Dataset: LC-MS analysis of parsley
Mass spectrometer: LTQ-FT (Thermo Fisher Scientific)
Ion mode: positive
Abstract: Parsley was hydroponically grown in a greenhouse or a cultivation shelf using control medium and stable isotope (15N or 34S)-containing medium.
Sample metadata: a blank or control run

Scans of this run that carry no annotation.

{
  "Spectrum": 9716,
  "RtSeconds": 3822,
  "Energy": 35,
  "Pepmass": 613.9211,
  "data": {"267.7366": 48, "337.2452": 62, "340.0789": 40, "381.0822": 35, "393.6556": 36, "443.4302": 59, "466.0856": 37, "485.7790": 41, "553.3210": 68, "554.9973": 100, "568.2554": 56, "595.2009": 65, "595.9258": 45, "597.2745": 41}
}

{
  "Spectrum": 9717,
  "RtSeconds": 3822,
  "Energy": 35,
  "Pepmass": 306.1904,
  "data": {"97.0068": 8, "110.9936": 9, "139.0870": 9, "165.0344": 7, "170.9874": 12, "176.8866": 12, "194.0045": 9, "248.1779": 9, "256.8589": 7, "265.0758": 70, "270.2643": 36, "271.0017": 13, "288.2735": 100, "289.0779": 92}
}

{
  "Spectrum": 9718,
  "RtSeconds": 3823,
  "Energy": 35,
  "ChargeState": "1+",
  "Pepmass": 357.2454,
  "data": {"209.2040": 3, "269.2026": 2, "283.1780": 3, "311.3341": 4, "314.9941": 2, "315.8451": 2, "321.2546": 8, "338.6936": 10, "339.3246": 100}
}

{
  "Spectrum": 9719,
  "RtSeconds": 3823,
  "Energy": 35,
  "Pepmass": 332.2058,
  "data": {"140.9753": 8, "150.0383": 5, "157.1167": 6, "197.0184": 9, "255.0219": 6, "268.9259": 9, "283.3218": 14, "288.0660": 5, "290.9264": 12, "296.9990": 42, "300.8975": 13, "314.2536": 75, "315.0562": 100, "322.8334": 13}
}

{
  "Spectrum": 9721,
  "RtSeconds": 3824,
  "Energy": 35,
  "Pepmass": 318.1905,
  "data": {"125.0358": 3, "127.1211": 3, "157.0596": 5, "168.9152": 3, "170.7988": 4, "182.9855": 5, "205.1086": 4, "261.2552": 5, "267.0544": 4, "269.0267": 5, "282.7833": 12, "286.8551": 4, "299.9179": 28, "300.9933": 100}
}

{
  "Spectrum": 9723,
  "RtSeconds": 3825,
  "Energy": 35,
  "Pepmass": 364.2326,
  "data": {"110.8748": 7, "204.8482": 6, "223.0256": 7, "230.1425": 5, "236.1230": 7, "259.0976": 7, "270.2960": 14, "304.0116": 10, "306.3026": 8, "336.2186": 22, "344.4027": 6, "346.1823": 100, "347.1263": 37, "355.7400": 9}
}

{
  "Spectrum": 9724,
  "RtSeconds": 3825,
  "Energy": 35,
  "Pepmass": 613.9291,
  "data": {"197.1069": 30, "283.1115": 26, "289.2270": 41, "293.2723": 39, "307.2966": 41, "341.2183": 21, "355.3150": 21, "357.9305": 26, "381.3597": 49, "451.5362": 21, "577.5267": 29, "595.0812": 100, "596.4608": 56, "597.0819": 40}
}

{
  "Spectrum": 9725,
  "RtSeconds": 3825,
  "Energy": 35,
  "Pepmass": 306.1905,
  "data": {"113.0372": 15, "153.0929": 7, "171.0346": 7, "179.9745": 7, "216.7776": 6, "223.1798": 11, "260.0862": 11, "260.8476": 7, "265.1070": 27, "271.2300": 5, "278.1999": 8, "282.9367": 9, "288.0928": 100, "289.0407": 73}
}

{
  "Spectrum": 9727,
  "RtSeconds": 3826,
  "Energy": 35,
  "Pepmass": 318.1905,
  "data": {"99.0580": 3, "156.9730": 4, "168.9225": 6, "183.0164": 9, "224.9742": 4, "241.2424": 4, "267.2575": 3, "269.1896": 3, "273.0712": 5, "277.1078": 3, "283.1037": 11, "287.0273": 3, "300.3372": 31, "300.9589": 100}
}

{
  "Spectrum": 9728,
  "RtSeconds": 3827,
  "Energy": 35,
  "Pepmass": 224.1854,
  "data": {"164.9812": 2, "178.0936": 3, "182.8648": 100, "200.8457": 5, "207.0468": 95, "208.0252": 23}
}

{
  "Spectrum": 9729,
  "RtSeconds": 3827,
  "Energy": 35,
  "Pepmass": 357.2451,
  "data": {"225.1111": 2, "259.3238": 2, "263.0518": 3, "321.1868": 11, "339.2189": 100}
}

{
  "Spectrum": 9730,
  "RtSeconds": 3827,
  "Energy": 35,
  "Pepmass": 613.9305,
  "data": {"241.0833": 46, "243.2350": 44, "337.3710": 47, "356.3170": 70, "409.1733": 63, "438.4277": 63, "454.7190": 46, "484.3428": 52, "495.2429": 56, "507.0968": 61, "553.1343": 44, "569.2590": 66, "577.9891": 75, "595.7352": 100}
}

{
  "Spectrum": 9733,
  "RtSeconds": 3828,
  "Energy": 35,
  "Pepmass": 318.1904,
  "data": {"136.8197": 2, "156.8060": 6, "165.0729": 3, "169.0454": 3, "183.0069": 4, "241.1312": 2, "255.2017": 4, "265.2627": 2, "282.8170": 5, "299.2191": 2, "300.8795": 100}
}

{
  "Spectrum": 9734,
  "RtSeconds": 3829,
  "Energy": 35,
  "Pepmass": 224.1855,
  "data": {"182.8635": 99, "200.8726": 5, "207.0034": 100, "208.0681": 26, "209.9444": 2}
}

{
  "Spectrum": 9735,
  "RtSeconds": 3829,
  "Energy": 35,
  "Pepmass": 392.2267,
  "data": {"118.9644": 7, "148.9412": 100, "150.0048": 56, "151.0446": 9, "167.0671": 32, "167.9401": 12, "279.0045": 19, "279.8832": 32, "341.0515": 9, "343.0769": 6, "356.2498": 6, "356.9096": 10, "360.9547": 9, "375.2733": 15}
}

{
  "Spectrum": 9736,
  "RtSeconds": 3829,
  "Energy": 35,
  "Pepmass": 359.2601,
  "data": {"205.2554": 4, "217.0327": 4, "229.7917": 6, "241.0529": 8, "252.2355": 4, "255.1418": 8, "256.1870": 13, "271.0808": 7, "285.0670": 4, "315.2275": 4, "323.3549": 42, "337.9599": 4, "341.3060": 100, "349.8106": 5}
}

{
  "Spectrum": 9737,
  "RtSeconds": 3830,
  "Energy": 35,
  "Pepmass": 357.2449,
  "data": {"213.1679": 2, "267.0301": 2, "299.2417": 2, "311.1557": 3, "321.3069": 6, "336.3010": 2, "339.2335": 100}
}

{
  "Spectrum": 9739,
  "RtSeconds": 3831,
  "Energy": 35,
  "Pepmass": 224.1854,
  "data": {"178.0236": 2, "182.9418": 100, "200.9170": 2, "207.0007": 95, "208.0494": 20}
}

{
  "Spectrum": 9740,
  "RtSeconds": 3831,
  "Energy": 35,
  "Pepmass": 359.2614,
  "data": {"150.8975": 5, "220.2242": 2, "225.9502": 7, "255.2169": 5, "271.1973": 9, "313.2742": 9, "318.0578": 3, "323.3434": 18, "330.6678": 4, "341.1582": 100, "342.0876": 7}
}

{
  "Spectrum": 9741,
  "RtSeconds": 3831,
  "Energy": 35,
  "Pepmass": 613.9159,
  "data": {"237.2054": 16, "323.3587": 16, "351.2098": 100, "393.2283": 34, "411.3193": 16, "430.2604": 18, "465.0553": 62, "556.2795": 17, "572.2047": 17, "576.7805": 32, "578.3322": 21, "582.8712": 24, "590.9395": 23, "596.1713": 20}
}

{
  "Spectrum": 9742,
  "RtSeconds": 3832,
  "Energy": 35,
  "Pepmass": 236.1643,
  "data": {"151.0753": 9, "166.0318": 100, "180.1531": 2, "221.0098": 4}
}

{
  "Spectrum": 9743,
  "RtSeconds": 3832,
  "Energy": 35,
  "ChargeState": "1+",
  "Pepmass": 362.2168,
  "data": {"123.0906": 5, "169.1231": 13, "209.1506": 14, "231.0455": 5, "238.0874": 9, "281.1301": 5, "294.9595": 6, "306.1385": 6, "307.2900": 12, "320.0861": 5, "322.7602": 8, "328.1575": 11, "346.2168": 100, "347.0763": 32}
}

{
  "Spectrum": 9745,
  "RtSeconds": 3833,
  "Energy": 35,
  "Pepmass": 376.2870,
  "data": {"115.0020": 18, "159.0021": 14, "192.9957": 11, "252.9870": 14, "273.9382": 15, "287.3593": 13, "293.1182": 11, "308.9883": 17, "312.8843": 20, "327.1926": 30, "334.6666": 22, "341.0296": 60, "358.1538": 97, "359.0110": 100}
}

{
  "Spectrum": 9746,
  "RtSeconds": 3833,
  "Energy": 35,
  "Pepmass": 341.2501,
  "data": {"121.0241": 2, "135.0880": 5, "146.9777": 3, "159.0408": 2, "161.1445": 2, "169.0817": 3, "182.9630": 2, "209.1098": 3, "247.1860": 5, "267.1719": 3, "305.2673": 2, "323.2700": 100}
}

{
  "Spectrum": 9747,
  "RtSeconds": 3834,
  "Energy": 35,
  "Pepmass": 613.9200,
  "data": {"219.1544": 37, "254.9068": 26, "282.1373": 59, "293.2876": 34, "381.2500": 36, "441.1970": 49, "455.4993": 46, "489.1833": 29, "548.9235": 26, "554.3533": 55, "556.5451": 32, "567.6547": 79, "582.7482": 61, "596.3719": 100}
}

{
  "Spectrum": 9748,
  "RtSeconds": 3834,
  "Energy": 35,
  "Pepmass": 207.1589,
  "data": {"88.9550": 20, "133.0372": 51, "145.0833": 33, "149.0712": 3, "151.0647": 100, "189.0772": 8}
}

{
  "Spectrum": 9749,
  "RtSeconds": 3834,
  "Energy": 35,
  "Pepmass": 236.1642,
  "data": {"151.0192": 8, "165.9744": 100, "221.1113": 3}
}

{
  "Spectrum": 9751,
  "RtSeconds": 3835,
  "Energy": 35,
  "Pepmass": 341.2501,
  "data": {"109.0570": 2, "121.0514": 4, "123.0352": 2, "135.1060": 3, "149.0969": 2, "209.1297": 2, "211.0466": 2, "245.2073": 3, "247.2501": 4, "267.1483": 2, "283.2238": 2, "305.0901": 3, "323.2339": 100}
}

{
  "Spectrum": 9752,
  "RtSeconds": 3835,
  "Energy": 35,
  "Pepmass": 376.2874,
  "data": {"173.0357": 23, "195.1354": 17, "267.1897": 22, "297.0598": 22, "313.2144": 25, "314.3784": 22, "324.9408": 15, "327.0047": 23, "333.3816": 20, "334.8201": 33, "340.7723": 40, "358.3088": 100, "359.1127": 97, "359.7321": 20}
}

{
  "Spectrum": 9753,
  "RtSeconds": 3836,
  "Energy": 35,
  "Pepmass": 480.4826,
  "data": {"193.8674": 17, "194.8575": 14, "200.0816": 11, "242.9664": 17, "363.3884": 18, "395.4713": 15, "410.9365": 18, "422.9241": 19, "437.4110": 22, "439.1413": 27, "445.1094": 74, "445.8074": 18, "462.4345": 100, "463.3765": 24}
}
